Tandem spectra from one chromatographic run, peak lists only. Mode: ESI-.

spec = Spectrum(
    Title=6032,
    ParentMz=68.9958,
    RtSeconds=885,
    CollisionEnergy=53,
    peakList=[
    (53.8956, 94),
    (63.9402, 100)
]
)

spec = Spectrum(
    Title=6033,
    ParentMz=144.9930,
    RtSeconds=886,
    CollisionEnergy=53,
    peakList=[
    (78.9661, 79),
    (80.9962, 100),
    (91.9916, 25),
    (92.9650, 13),
    (96.9771, 26),
    (98.9731, 80),
    (100.8705, 14),
    (101.1188, 15)
]
)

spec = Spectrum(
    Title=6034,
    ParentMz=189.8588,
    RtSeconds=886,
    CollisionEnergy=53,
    peakList=[
    (61.9883, 100),
    (143.8665, 58),
    (161.8772, 47),
    (189.8597, 10)
]
)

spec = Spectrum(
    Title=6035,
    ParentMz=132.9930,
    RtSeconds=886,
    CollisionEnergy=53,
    peakList=[
    (68.9959, 100),
    (112.9871, 18)
]
)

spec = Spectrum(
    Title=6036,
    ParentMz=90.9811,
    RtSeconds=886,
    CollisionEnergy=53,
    peakList=[
    (53.8354, 79),
    (55.1770, 75),
    (58.2226, 77),
    (61.5931, 77),
    (67.6304, 77),
    (69.8224, 72),
    (75.0061, 100)
]
)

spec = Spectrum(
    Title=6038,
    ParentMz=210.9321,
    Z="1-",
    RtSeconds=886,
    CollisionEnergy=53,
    peakList=[
    (63.0109, 6),
    (68.0035, 5),
    (68.9959, 100),
    (112.9874, 8),
    (183.9789, 5)
]
)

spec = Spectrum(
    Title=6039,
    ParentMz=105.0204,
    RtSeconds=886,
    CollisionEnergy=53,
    peakList=[
    (52.1253, 23),
    (53.9449, 18),
    (59.0139, 100),
    (69.2121, 19),
    (76.5978, 23),
    (78.9230, 20)
]
)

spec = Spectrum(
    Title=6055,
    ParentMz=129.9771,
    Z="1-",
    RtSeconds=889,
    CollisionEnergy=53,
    peakList=[
    (61.9883, 100),
    (91.9906, 3)
]
)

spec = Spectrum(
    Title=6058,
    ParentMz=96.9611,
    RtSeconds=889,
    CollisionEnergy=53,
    peakList=[
    (78.9595, 50),
    (79.9577, 43),
    (91.9902, 5),
    (96.9610, 100)
]
)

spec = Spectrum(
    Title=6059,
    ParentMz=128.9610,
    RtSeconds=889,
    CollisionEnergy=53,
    peakList=[
    (84.9438, 100),
    (85.0304, 9),
    (91.9895, 20),
    (120.0489, 9)
]
)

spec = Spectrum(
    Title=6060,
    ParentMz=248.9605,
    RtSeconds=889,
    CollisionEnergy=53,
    peakList=[
    (51.6337, 55),
    (57.8202, 60),
    (66.9280, 77),
    (68.9957, 100),
    (90.2122, 64),
    (93.2002, 72),
    (102.5262, 66),
    (104.2982, 70),
    (119.3694, 75),
    (141.7225, 65)
]
)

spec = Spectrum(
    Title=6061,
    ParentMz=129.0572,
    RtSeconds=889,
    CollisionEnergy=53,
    peakList=[
    (52.9069, 10),
    (64.9877, 12),
    (70.8973, 10),
    (79.9817, 11),
    (84.9437, 100),
    (115.0074, 12)
]
)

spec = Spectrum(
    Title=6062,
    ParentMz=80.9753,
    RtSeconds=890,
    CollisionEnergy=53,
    peakList=[
    (53.4586, 94),
    (58.6280, 87),
    (60.8199, 100),
    (64.8530, 92),
    (67.3570, 92)
]
)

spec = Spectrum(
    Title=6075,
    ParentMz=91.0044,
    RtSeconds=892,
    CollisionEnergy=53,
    peakList=[
    (53.4395, 74),
    (54.2311, 100),
    (56.7582, 78),
    (57.2934, 100),
    (71.3106, 99)
]
)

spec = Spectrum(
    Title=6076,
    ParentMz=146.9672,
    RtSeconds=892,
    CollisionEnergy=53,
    peakList=[
    (61.9884, 100)
]
)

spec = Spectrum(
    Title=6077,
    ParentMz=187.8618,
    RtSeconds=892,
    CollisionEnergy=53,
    peakList=[
    (61.9883, 100),
    (91.9886, 4),
    (91.9934, 5),
    (106.1280, 3),
    (141.8694, 51),
    (159.8800, 39),
    (183.2378, 4),
    (187.8619, 5)
]
)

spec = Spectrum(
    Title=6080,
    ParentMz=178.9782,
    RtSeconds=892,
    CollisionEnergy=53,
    peakList=[
    (50.6129, 5),
    (52.0941, 5),
    (60.4566, 6),
    (82.6639, 6),
    (84.9914, 100),
    (85.2554, 7),
    (86.7287, 6),
    (91.9891, 9),
    (97.6585, 6),
    (153.7930, 7),
    (156.9505, 8),
    (166.3153, 7)
]
)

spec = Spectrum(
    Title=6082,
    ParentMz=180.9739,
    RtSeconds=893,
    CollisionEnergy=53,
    peakList=[
    (57.0829, 32),
    (68.9960, 59),
    (78.9596, 27),
    (83.0258, 73),
    (87.9258, 46),
    (92.9207, 100),
    (112.9872, 41),
    (152.0477, 36)
]
)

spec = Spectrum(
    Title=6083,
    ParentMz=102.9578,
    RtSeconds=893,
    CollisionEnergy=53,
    peakList=[
    (59.0138, 100),
    (61.9883, 56),
    (91.9902, 63),
    (97.0772, 30)
]
)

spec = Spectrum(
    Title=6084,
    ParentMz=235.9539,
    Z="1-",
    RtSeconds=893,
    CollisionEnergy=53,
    peakList=[
    (61.9883, 100),
    (91.9893, 8),
    (91.9942, 10),
    (203.7977, 7)
]
)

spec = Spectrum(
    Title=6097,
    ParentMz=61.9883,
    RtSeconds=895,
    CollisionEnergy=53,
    peakList=[
    (61.9883, 100)
]
)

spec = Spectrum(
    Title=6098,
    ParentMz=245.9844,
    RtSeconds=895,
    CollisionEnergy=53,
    peakList=[
    (61.9884, 100)
]
)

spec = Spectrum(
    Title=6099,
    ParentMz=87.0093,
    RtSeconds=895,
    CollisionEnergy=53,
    peakList=[
    (87.0095, 100)
]
)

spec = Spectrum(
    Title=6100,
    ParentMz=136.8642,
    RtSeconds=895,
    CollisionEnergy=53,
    peakList=[
    (70.0340, 6),
    (91.9914, 14),
    (92.9208, 7),
    (93.0356, 17),
    (129.1669, 6),
    (136.8642, 100)
]
)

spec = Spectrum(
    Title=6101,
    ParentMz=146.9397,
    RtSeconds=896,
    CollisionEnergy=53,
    peakList=[
    (61.9883, 100)
]
)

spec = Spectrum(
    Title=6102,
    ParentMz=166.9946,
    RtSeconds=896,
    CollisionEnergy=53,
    peakList=[
    (56.1793, 15),
    (66.4168, 16),
    (68.9958, 100),
    (69.0096, 30),
    (81.3808, 16),
    (87.3165, 18),
    (88.5773, 18),
    (92.5465, 16),
    (105.1745, 17)
]
)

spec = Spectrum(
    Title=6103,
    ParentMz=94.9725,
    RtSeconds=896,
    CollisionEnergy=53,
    peakList=[
    (51.8077, 83),
    (73.8937, 85),
    (81.2252, 100),
    (84.0039, 86)
]
)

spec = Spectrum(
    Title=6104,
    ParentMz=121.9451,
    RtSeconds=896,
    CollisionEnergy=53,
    peakList=[
    (61.9884, 100),
    (66.0907, 11),
    (91.9904, 19),
    (94.0306, 22)
]
)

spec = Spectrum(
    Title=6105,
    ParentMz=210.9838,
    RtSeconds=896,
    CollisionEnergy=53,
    peakList=[
    (68.9958, 100),
    (70.0760, 8),
    (112.9868, 25),
    (173.9687, 8)
]
)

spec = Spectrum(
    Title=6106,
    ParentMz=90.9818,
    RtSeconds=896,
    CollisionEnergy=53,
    peakList=[
    (59.4516, 75),
    (66.2517, 69),
    (81.3698, 83),
    (86.7059, 100)
]
)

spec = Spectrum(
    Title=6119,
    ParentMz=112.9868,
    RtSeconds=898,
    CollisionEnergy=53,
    peakList=[
    (68.9958, 100),
    (112.9869, 4)
]
)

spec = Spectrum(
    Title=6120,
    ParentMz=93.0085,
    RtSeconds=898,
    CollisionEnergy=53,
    peakList=[
    (56.4488, 46),
    (56.8116, 55),
    (59.9246, 45),
    (65.0146, 100),
    (86.7186, 56),
    (93.0102, 99)
]
)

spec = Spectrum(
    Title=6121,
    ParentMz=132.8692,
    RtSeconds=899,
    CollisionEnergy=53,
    peakList=[
    (68.9958, 70),
    (81.0914, 3),
    (86.0607, 3),
    (91.9917, 3),
    (112.9871, 10),
    (132.8693, 100)
]
)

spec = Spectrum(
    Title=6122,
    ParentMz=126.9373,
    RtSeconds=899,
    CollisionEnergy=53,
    peakList=[
    (69.9539, 6),
    (82.9466, 100),
    (91.9909, 9)
]
)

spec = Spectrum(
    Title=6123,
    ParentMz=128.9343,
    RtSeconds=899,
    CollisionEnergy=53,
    peakList=[
    (61.1170, 9),
    (65.6441, 9),
    (71.4940, 9),
    (74.3482, 11),
    (83.0525, 9),
    (84.9437, 100),
    (106.2363, 10),
    (124.7851, 10)
]
)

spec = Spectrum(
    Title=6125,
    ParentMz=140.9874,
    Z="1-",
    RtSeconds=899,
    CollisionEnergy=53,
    peakList=[
    (52.6940, 31),
    (55.7724, 35),
    (57.6652, 33),
    (64.6102, 32),
    (68.5150, 31),
    (68.9958, 100),
    (77.3886, 39),
    (102.8452, 43),
    (125.5767, 33),
    (135.2472, 33)
]
)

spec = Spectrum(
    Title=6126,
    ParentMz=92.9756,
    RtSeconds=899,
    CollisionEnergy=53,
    peakList=[
    (64.0618, 46),
    (65.0145, 100)
]
)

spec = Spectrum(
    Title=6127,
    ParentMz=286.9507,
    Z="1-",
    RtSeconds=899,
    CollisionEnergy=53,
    peakList=[
    (68.9959, 100),
    (74.0628, 3),
    (77.8760, 3),
    (79.9036, 4),
    (91.9921, 6),
    (112.9874, 12),
    (125.9126, 3),
    (131.9186, 3),
    (154.9488, 6),
    (214.9147, 30),
    (232.9246, 6),
    (249.7323, 4),
    (280.9678, 4)
]
)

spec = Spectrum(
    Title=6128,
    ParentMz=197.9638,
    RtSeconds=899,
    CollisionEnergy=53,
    peakList=[
    (61.9884, 100),
    (68.9605, 4),
    (68.9959, 34),
    (73.9188, 4),
    (91.9918, 6),
    (103.9778, 4),
    (187.2357, 4)
]
)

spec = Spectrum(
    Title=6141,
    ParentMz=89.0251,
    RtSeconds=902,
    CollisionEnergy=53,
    peakList=[
    (62.9580, 3),
    (71.0140, 5),
    (87.3697, 3),
    (89.0251, 100)
]
)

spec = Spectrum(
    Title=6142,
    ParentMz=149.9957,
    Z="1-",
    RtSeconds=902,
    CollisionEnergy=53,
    peakList=[
    (75.9733, 54),
    (106.0059, 53),
    (126.0468, 47),
    (149.9963, 100)
]
)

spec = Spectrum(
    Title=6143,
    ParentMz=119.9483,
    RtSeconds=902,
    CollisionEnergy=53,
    peakList=[
    (55.9220, 4),
    (61.9884, 100),
    (68.9649, 5),
    (88.9264, 5)
]
)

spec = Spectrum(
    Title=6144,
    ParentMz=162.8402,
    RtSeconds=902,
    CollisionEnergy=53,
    peakList=[
    (61.9884, 65),
    (91.9900, 26),
    (118.9941, 36),
    (162.8403, 100)
]
)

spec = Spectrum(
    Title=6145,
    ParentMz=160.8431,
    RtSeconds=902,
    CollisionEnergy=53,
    peakList=[
    (61.9884, 41),
    (91.9897, 25),
    (106.7083, 21),
    (160.8433, 100)
]
)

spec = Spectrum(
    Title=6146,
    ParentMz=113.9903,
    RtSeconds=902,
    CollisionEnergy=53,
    peakList=[
    (57.2275, 15),
    (59.9571, 16),
    (68.9959, 100),
    (69.9992, 90),
    (83.3612, 17)
]
)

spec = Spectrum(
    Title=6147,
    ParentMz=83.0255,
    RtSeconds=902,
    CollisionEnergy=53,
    peakList=[
    (54.5150, 6),
    (65.4220, 7),
    (83.0257, 100)
]
)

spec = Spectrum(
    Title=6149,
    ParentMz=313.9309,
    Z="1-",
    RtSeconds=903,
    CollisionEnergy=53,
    peakList=[
    (61.9883, 100),
    (166.4670, 4),
    (179.4257, 3)
]
)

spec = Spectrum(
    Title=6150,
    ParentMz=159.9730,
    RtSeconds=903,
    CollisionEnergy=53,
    peakList=[
    (61.9884, 100),
    (91.9903, 6),
    (108.8747, 3),
    (141.8694, 7)
]
)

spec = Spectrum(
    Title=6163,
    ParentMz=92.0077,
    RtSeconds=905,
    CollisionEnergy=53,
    peakList=[
    (65.0146, 100)
]
)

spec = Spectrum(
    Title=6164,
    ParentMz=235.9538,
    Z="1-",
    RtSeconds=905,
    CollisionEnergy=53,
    peakList=[
    (61.9883, 100)
]
)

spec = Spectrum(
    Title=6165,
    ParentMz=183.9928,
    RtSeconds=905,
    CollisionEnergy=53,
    peakList=[
    (68.9958, 100),
    (69.9993, 50),
    (112.9872, 10),
    (113.9903, 18),
    (137.9067, 4)
]
)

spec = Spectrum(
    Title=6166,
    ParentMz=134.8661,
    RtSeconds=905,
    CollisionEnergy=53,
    peakList=[
    (62.2475, 3),
    (66.6483, 2),
    (91.9927, 4),
    (104.9792, 3),
    (129.2940, 3),
    (130.5042, 3),
    (134.8668, 100)
]
)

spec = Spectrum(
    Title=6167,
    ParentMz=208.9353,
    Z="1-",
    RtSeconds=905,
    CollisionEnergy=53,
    peakList=[
    (56.9356, 24),
    (68.9959, 100),
    (91.0801, 20),
    (97.0523, 21),
    (115.8432, 26),
    (154.9496, 42)
]
)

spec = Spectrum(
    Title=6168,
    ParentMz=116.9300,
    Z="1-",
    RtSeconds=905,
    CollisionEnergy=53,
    peakList=[
    (91.9888, 9),
    (99.9268, 100),
    (100.6211, 9),
    (116.9298, 58)
]
)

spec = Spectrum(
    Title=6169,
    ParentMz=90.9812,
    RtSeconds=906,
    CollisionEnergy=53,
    peakList=[
    (57.3150, 77),
    (60.5409, 84),
    (60.8019, 92),
    (75.5300, 91),
    (86.5159, 100),
    (86.7116, 95)
]
)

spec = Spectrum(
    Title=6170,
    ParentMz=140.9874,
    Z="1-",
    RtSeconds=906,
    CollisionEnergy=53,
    peakList=[
    (57.0658, 66),
    (57.8912, 65),
    (75.0096, 100),
    (119.9903, 78)
]
)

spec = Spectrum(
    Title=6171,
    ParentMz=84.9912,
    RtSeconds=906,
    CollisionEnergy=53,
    peakList=[
    (50.7669, 12),
    (51.3124, 11),
    (84.9913, 100)
]
)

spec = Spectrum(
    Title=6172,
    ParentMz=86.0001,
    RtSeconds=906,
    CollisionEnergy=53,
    peakList=[
    (59.9128, 16),
    (62.0441, 15),
    (86.0003, 100)
]
)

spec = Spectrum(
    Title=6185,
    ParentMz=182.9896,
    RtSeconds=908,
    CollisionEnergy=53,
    peakList=[
    (68.9958, 100),
    (112.9871, 31)
]
)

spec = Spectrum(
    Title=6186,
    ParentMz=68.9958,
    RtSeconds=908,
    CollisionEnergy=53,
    peakList=[
    (58.5762, 100)
]
)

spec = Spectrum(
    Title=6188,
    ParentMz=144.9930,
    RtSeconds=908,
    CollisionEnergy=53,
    peakList=[
    (64.9508, 14),
    (78.9662, 79),
    (80.9962, 100),
    (89.1162, 15),
    (96.9773, 27),
    (98.9732, 76)
]
)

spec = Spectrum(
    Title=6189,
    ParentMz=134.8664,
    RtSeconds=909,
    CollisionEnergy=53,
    peakList=[
    (53.9784, 2),
    (62.0777, 3),
    (89.0707, 3),
    (134.8668, 100)
]
)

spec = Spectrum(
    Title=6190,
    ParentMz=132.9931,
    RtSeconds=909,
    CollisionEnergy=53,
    peakList=[
    (50.5713, 4),
    (51.3987, 4),
    (51.4172, 4),
    (51.5508, 4),
    (54.2613, 4),
    (68.9959, 100),
    (72.2007, 5),
    (78.6298, 4),
    (112.9873, 13)
]
)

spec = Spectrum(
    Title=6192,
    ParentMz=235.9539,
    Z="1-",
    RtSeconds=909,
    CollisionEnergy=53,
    peakList=[
    (61.9883, 100),
    (91.9904, 7),
    (116.8580, 3),
    (160.9325, 3)
]
)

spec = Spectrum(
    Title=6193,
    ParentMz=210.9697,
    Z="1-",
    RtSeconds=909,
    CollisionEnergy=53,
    peakList=[
    (68.9959, 100),
    (91.9903, 8),
    (112.9870, 19),
    (154.9485, 8),
    (198.2264, 6)
]
)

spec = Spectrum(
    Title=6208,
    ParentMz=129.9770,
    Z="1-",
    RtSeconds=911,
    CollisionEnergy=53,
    peakList=[
    (61.9884, 100),
    (91.9933, 5)
]
)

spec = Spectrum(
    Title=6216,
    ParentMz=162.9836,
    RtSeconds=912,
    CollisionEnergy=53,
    peakList=[
    (61.9883, 51),
    (91.9905, 35),
    (118.9938, 100)
]
)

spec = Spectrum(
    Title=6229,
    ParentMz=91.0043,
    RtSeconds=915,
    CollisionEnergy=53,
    peakList=[
    (72.6582, 100)
]
)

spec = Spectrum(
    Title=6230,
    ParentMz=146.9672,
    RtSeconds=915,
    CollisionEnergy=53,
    peakList=[
    (61.9883, 100)
]
)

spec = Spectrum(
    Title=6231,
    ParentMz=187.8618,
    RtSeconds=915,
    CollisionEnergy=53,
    peakList=[
    (61.9884, 100),
    (141.8694, 58),
    (159.8800, 38),
    (187.8620, 5)
]
)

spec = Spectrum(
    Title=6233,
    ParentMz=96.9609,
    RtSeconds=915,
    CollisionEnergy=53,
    peakList=[
    (78.9596, 12),
    (79.9579, 38),
    (96.9612, 100)
]
)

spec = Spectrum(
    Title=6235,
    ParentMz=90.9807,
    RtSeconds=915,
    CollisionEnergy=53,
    peakList=[
    (65.1698, 91),
    (70.7126, 81),
    (72.9934, 86),
    (80.7014, 99),
    (88.0942, 100)
]
)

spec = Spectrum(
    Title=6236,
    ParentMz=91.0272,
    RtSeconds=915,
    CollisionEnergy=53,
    peakList=[
    (57.5952, 91),
    (73.4670, 100)
]
)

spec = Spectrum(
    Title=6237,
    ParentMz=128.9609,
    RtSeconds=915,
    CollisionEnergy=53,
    peakList=[
    (60.0829, 10),
    (84.9437, 100),
    (91.9897, 16),
    (111.9910, 11)
]
)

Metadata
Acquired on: Thermo Q Exactive Orbitrap
Run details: run type: blank
Data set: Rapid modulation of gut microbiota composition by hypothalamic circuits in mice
